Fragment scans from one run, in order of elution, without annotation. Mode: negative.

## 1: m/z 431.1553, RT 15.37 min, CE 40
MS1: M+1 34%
302.2923 999
116.9290 862
142.9261 849
160.9364 801
431.1530 296
387.1485 287
101.1401 234

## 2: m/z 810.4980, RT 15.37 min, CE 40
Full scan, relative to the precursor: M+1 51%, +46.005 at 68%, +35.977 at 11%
78.9594 999
810.4921 812
327.2320 669
303.2320 541
283.2661 492
152.9961 400
255.2346 369
591.0822 281
473.1451 275
282.0101 270
305.0979 266
303.1053 261

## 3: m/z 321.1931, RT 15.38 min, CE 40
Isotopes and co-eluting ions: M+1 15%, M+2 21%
321.1928 999
303.1819 383
76.9703 370
94.9809 90
134.9940 64
150.9890 63
305.1631 49
302.2943 42
287.1505 36
152.9690 35
81.1138 30
108.0170 30
82.0338 29

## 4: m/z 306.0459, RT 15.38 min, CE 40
302.2773 999
288.0345 868
174.0243 827
175.0207 694
275.0038 330

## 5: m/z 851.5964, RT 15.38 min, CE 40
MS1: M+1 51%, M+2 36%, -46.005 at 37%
607.3702 999
302.2983 430
363.1490 282
591.3406 210
490.8762 142
129.8977 135
272.0453 126
105.1070 121

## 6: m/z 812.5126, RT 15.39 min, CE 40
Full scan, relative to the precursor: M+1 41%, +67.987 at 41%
78.9595 999
812.5066 591
260.7631 342
390.9636 332
196.0381 277

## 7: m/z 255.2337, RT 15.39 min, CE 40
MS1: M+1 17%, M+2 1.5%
255.2337 999
255.1569 10
255.2973 7
255.3232 6

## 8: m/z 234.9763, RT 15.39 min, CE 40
59.0140 999
148.9396 52
207.9526 50
234.9761 36
190.9862 16
89.9260 12

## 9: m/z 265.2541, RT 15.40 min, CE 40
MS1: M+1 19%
265.2545 999
133.0099 164
131.0141 57
221.0228 53
96.9599 47
201.9683 32

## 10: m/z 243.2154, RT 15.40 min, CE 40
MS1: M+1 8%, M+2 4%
243.2158 999
142.9258 187
227.1848 107
141.9298 46
189.2256 36

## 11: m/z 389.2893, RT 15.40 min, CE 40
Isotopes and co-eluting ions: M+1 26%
302.2944 999
105.0176 763
283.2663 565
145.0299 562
116.0411 271
151.0479 232

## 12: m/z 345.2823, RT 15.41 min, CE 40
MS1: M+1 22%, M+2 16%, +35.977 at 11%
114.1820 999
79.8137 964
315.3138 894
90.2166 891
73.0749 862
210.0215 776

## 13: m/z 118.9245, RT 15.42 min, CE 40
118.9246 999
101.9243 56
99.9264 20

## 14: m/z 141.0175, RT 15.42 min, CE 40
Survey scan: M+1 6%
59.0139 999
96.0711 172
83.9576 156

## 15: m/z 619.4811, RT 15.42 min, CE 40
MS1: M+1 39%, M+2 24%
283.2652 999
302.2981 140
196.7763 65

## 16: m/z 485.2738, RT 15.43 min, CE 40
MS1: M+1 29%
116.9289 999
115.9211 968
302.2920 335
485.2758 163
208.9774 132
241.0042 75
100.9341 72
303.3031 68
141.1539 62
83.9336 57

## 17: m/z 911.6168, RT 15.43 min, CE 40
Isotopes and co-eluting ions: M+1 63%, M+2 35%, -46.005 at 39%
851.5817 999
627.3832 782
302.2794 726
607.3712 622
383.1588 559
363.1467 529
382.1616 481
78.9591 446
302.3131 412
417.3105 357
98.8525 333
190.8594 331

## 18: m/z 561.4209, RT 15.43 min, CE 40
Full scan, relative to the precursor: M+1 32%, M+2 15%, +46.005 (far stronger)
561.4202 999
69.0505 115
379.1196 108
492.7589 104
64.0602 98

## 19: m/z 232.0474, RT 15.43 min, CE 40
232.0478 999
59.0140 614
57.9288 130

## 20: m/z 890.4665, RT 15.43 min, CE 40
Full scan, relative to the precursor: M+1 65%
78.9593 999
302.2800 633
283.2644 559
99.9264 317
81.9009 260
350.7491 254
122.9453 244
69.8877 228
100.0687 225

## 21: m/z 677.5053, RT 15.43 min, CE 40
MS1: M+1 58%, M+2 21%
283.2649 999
302.3075 74
98.9068 65
254.1052 63

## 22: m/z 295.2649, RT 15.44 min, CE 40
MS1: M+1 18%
295.2647 999
59.9083 7

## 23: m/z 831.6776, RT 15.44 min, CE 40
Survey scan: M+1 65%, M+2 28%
283.2650 999
547.4022 34
302.2991 19
78.9591 17
303.1822 13
413.0084 12
549.1289 11
247.2926 11
155.9416 10

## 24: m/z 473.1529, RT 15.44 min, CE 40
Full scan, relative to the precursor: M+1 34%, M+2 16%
473.1520 999
228.9303 246
423.1133 174
302.3124 171
302.2709 145
441.1237 142
459.1376 94
455.1420 93
283.2633 89
357.4132 82
158.1315 68

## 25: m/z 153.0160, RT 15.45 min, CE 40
133.0096 999
153.0159 201
78.9591 72
134.0089 47
63.9902 26
62.0480 22

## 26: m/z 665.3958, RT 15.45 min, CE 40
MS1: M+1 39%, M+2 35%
302.2918 999
92.8649 401
51.0202 390
120.0469 371

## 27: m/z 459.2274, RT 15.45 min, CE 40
283.2652 999
459.2270 765
59.0139 570
302.2741 383
214.9142 292
302.3138 289
305.2747 172
53.9204 161
84.0024 154

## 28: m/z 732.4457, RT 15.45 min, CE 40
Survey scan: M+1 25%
78.9593 999
283.2645 876
199.0013 704
116.8513 674
59.9592 606

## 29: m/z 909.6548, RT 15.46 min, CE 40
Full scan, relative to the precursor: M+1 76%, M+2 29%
381.1602 999
625.3823 761
363.1492 316
283.2638 137
302.3040 96
78.9593 79
302.2706 74
115.9207 68
210.9566 60
569.6243 59
71.9396 58
439.0919 58
487.7831 55
439.0211 50

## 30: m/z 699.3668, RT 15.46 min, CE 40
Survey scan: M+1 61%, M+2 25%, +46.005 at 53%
699.3644 999
395.1742 368
302.3033 349
455.1410 233
423.1167 158
363.1502 132
639.4025 127
433.8039 102
383.0945 98
398.1447 96
208.0036 95

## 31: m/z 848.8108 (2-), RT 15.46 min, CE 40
283.2650 999
564.5378 130
255.2345 49
302.2988 46
774.5245 45
308.2979 45
152.9961 33
790.5419 29
284.2686 23
811.8600 21
208.4690 20
1227.8353 19
283.2345 18
159.4399 17

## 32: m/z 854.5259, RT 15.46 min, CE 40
302.2917 999
78.9593 791
283.2652 718
610.3601 423
854.5194 362
152.9963 306
303.2351 262
570.2482 247
511.0214 221
68.9391 178

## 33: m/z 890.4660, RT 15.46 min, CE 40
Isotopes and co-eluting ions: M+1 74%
78.9593 999
302.2784 696
115.9214 500
283.2655 488
302.3166 459
872.4590 352
423.8846 298
247.9469 285
567.9178 282
305.3618 281
96.9606 277
337.9494 274
865.0546 271
196.0358 255

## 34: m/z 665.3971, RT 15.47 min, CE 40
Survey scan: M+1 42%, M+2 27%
665.3942 999
651.3803 887
137.4400 452
62.1507 406
62.2409 390
65.5681 363
67.3752 333

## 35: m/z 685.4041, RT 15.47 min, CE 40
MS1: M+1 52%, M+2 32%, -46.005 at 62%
381.1602 999
625.3817 646
363.1491 367
302.2937 99
423.1171 84
441.1266 79
365.1267 71
270.9220 52
210.9556 43
283.2617 37
627.8259 32
629.5093 32
59.9214 30
105.9816 29

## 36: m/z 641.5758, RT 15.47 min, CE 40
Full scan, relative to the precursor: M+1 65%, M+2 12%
397.1738 999
283.2650 828
396.1776 380
395.1750 297
365.1502 222
363.1481 203
302.2998 120
78.9596 115
201.2392 99
364.1526 99
522.2927 95
230.8387 93
471.7857 90
505.0812 82

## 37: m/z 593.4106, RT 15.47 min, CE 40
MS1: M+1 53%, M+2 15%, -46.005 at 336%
302.2787 999
582.3946 925
343.0268 912
202.9746 791

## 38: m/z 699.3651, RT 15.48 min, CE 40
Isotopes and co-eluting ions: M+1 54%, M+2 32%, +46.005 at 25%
699.3621 999
302.2916 419
395.1762 327
455.1419 240
423.1149 189
639.3907 181
363.1526 108
595.5731 90
196.8401 85

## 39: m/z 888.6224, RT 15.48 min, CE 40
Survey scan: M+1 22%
888.6221 999
96.9603 914
78.9592 840
283.2658 348
196.0389 340
814.5203 289
255.2346 274
454.1451 159
469.0568 159
90.9387 155
150.9233 155
67.9480 150
239.8244 150
346.0020 150

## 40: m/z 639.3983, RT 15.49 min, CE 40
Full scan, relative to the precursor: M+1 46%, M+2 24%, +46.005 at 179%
395.1755 999
363.1499 331
639.3973 310
379.1437 57
224.9712 49
302.2899 36
381.1609 29
416.7737 20
278.0811 19
212.9696 17
162.1450 17

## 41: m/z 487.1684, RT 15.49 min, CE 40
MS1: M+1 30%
487.1673 999
242.9462 169
302.3047 118
455.1436 109
228.9287 97
473.1544 87
343.3174 77
153.8191 76
149.9703 75
393.3877 73
471.1383 71
314.3429 69
96.0318 66

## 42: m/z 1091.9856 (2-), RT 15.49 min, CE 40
1091.9912 999
290.0887 596
302.2837 258
1892.8888 214
1893.8962 174
1045.0029 128
1106.8346 108
208.5639 107
1790.4032 103
638.1068 101
228.4871 94
283.2658 91
164.6320 82

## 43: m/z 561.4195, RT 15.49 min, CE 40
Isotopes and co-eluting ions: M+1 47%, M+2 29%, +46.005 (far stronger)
561.4224 999
302.3013 361
244.2406 121
497.3395 117
61.8929 104

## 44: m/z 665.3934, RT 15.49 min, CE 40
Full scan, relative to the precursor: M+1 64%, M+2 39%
302.2986 999
665.3911 605
421.1719 443
651.3694 336
517.1765 265
466.6775 258
191.8091 252
408.4323 240

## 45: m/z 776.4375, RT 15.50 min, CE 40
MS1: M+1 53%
283.2665 999
302.2820 909
78.9592 758
657.3791 562
689.3954 490
152.9959 441
316.6931 245
75.9042 233
758.1595 222
64.9873 219
339.1213 218
118.0570 210
112.8494 200

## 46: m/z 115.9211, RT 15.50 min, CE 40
115.9210 999
99.9261 393
100.9263 12

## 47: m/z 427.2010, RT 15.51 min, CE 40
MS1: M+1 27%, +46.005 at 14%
182.9791 999
168.9634 507
427.2022 279
395.1740 199
363.1491 81
411.1707 77
302.3087 76
99.9259 43
54.0155 39
96.0519 36
64.9929 33

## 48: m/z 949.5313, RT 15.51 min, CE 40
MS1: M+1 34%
949.5172 999
78.9591 968
302.3047 917
283.2652 713
307.9554 265
793.4142 264
893.9227 254
96.9704 242
156.1352 233
200.0268 214

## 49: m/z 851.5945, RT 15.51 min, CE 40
607.3731 999
302.2861 466
851.5864 458
363.1479 356
591.3387 296
78.9594 195
751.8799 131
116.9024 122
113.1375 108

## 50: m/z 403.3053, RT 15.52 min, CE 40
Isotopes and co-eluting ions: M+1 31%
302.3118 999
283.2656 980
302.2692 799
117.0368 500
73.0767 322
76.1000 304

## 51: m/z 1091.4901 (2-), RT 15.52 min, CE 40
1091.4863 999
290.0888 419
302.2977 250
1892.8811 146
809.7213 72
423.5811 67
2013.6451 66
904.5275 64
283.2644 63
1564.6592 63
600.0469 60
175.0640 58
187.9915 57
245.0696 55

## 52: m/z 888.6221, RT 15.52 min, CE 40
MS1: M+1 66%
888.6240 999
96.9605 934
302.2913 707
78.9593 700
814.5219 493
255.2333 461
196.0383 236
152.9962 211
96.9696 188
799.2321 183
283.2656 176
634.0632 170
424.2901 169
285.2760 162

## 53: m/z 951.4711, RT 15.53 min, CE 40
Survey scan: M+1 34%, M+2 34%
78.9593 999
283.2653 406
302.3125 375
951.4736 302
302.2722 261
882.1132 186
770.4592 181
735.7377 180
858.1428 178
736.6833 176
386.8276 175
229.1420 165

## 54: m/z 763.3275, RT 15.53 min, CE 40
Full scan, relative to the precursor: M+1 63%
274.8820 999
302.2799 570
501.0906 436
519.1041 254
417.6909 164
279.7259 139
72.0546 132
253.8736 131

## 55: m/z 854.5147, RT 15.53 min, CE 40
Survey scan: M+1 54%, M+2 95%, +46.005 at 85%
78.9591 999
854.5184 673
152.9963 610
204.0977 379
283.2671 373
159.9444 324

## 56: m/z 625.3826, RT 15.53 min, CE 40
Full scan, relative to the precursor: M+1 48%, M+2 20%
381.1600 999
363.1498 320
625.3835 203
365.1292 87
210.9560 54
565.5432 34
59.0133 31
609.3516 27
212.9346 19
228.9298 13
347.1172 13
302.2826 11
564.5415 11
154.9480 10

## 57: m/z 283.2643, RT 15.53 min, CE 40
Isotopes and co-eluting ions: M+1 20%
283.2650 999
283.1896 14

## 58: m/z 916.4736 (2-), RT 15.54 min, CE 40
916.4735 999
290.0886 234
1542.8596 132
1543.8491 81
842.5526 60
283.2654 54
154.0516 50
126.0562 43
152.9963 38
302.2937 29
138.0560 24
1544.8387 20
142.0511 19
829.4999 19

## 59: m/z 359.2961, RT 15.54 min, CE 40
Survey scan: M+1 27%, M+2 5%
359.2965 999
302.2938 72
241.8715 18

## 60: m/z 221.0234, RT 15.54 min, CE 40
221.0239 999
89.0024 103
177.0184 36
87.0068 28
92.8940 27
218.9412 26

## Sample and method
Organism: Mus musculus
Mass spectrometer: Thermo Q Exactive HF hybrid Orbitrap
Material: anterior cingulate cortex
Genotype: wild type
Strain: FVB129 (wild-type control for FMR1)
Run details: sample source: Anterior Cingulate Cortex; treatment: WT; chromatography: Reversed phase; Thermo Hypersil GOLD aQ (100 x 2.1mm,1.9um)
Project: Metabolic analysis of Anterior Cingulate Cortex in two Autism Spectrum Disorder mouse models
